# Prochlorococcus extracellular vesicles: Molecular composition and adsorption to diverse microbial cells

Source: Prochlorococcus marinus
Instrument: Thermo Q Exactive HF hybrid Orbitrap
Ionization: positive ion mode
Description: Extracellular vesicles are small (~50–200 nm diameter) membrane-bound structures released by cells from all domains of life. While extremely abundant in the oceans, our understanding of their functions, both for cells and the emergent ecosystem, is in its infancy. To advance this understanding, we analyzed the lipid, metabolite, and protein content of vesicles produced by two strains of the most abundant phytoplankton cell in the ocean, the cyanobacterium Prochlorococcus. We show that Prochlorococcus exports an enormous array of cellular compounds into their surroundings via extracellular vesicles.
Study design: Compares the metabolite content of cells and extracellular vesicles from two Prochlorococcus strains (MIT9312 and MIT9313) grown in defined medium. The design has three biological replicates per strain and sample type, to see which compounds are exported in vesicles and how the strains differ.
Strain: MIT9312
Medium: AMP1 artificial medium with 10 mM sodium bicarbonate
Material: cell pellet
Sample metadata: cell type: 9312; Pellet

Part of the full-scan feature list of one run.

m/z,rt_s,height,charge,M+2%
156.077,674,3.9e6,1,3
100.113,674,3.7e6,1,-
110.072,674,2.0e6,1,-
104.071,675,3.7e6,1,-
157.074,675,1.8e6,1,-
291.069,675,1.2e7,1,2
286.113,675,1.8e6,1,-
307.043,675,7.2e5,1,-
332.083,676,4.1e6,1,12
559.135,676,2.7e6,1,17
290.135,676,1.7e6,1,-
373.109,676,1.4e6,1,13
213.099,676,9.4e5,1,-
849.188,676,9.4e5,1,44
178.123,680,1.4e6,-,-
120.066,680,7.2e5,-,-
129.066,682,6.9e5,1,-
147.076,690,5.4e6,1,-
130.050,690,3.8e6,1,-
133.061,690,9.3e5,-,-
171.076,690,7.4e5,1,-
199.041,693,1.0e6,-,-
181.031,695,1.8e6,-,-
165.068,697,2.6e6,-,-
404.176,703,6.8e5,-,-
104.071,706,3.3e6,1,-
707.209,707,4.7e6,1,20
406.119,707,2.3e6,1,15
245.051,707,1.1e6,1,-
349.131,707,7.8e5,1,-
360.150,708,2.0e7,1,3
365.094,708,4.3e6,1,14
190.071,708,2.0e6,1,-
325.113,708,1.7e6,1,-
525.166,708,1.4e6,2,-
127.039,708,1.2e6,1,-
97.029,708,1.1e6,1,-
119.082,708,1.0e6,-,-
165.051,708,9.0e5,1,14
696.224,708,8.9e5,2,-
180.087,708,8.8e5,-,-
536.150,708,8.5e5,2,-
343.123,708,7.8e5,1,-
702.266,708,7.6e5,1,-
106.050,709,2.0e6,-,-
145.050,709,1.2e6,-,-
90.055,710,1.7e6,-,-
189.123,710,9.7e5,1,-
365.105,712,8.0e7,1,3
122.072,712,1.3e6,-,-
296.116,712,1.0e6,1,-
156.077,712,9.6e5,-,-
512.146,714,7.9e6,1,15
490.177,714,2.9e6,1,5
528.123,714,7.2e5,1,-
381.079,715,4.1e6,-,-
576.193,716,1.4e6,-,-
681.168,716,7.7e5,1,34
348.070,717,1.1e7,1,2
219.097,718,2.1e6,1,-
424.144,719,2.8e6,1,4
402.162,719,1.6e6,1,-
103.087,719,8.6e5,-,-
119.082,719,7.8e5,-,-
252.083,721,8.4e6,-,-
94.046,721,1.4e6,-,-
206.077,721,9.8e5,-,-
171.076,722,3.0e7,1,-
317.083,722,2.0e7,1,12
464.136,722,2.2e6,1,14
125.071,722,1.5e6,1,-
131.034,722,9.8e5,-,-
276.119,722,9.1e5,1,-
295.114,722,7.5e5,-,-
148.060,723,4.9e8,1,1
130.050,723,1.1e8,1,1
84.045,723,5.5e7,1,-
102.055,723,2.2e7,1,1
149.058,723,1.8e6,-,-
85.029,723,9.6e5,-,-
182.067,723,9.2e5,-,-
664.117,724,2.9e6,1,7
123.055,724,1.5e6,-,-
333.060,724,1.4e6,1,-
172.060,724,9.7e5,-,-
211.056,725,2.5e6,1,16
486.105,725,1.9e6,1,30
633.158,725,8.9e5,1,35
268.060,725,7.1e5,-,-
212.095,726,2.1e7,1,1
252.108,726,6.4e6,1,1
339.065,726,1.8e6,1,14
253.085,726,1.3e6,1,11
254.080,726,1.2e6,1,-
655.127,727,6.7e5,1,56
234.077,730,2.9e6,-,-
250.051,730,7.9e5,1,7
134.045,737,4.1e6,1,-
238.067,737,2.9e6,1,13
289.052,737,1.9e6,1,14
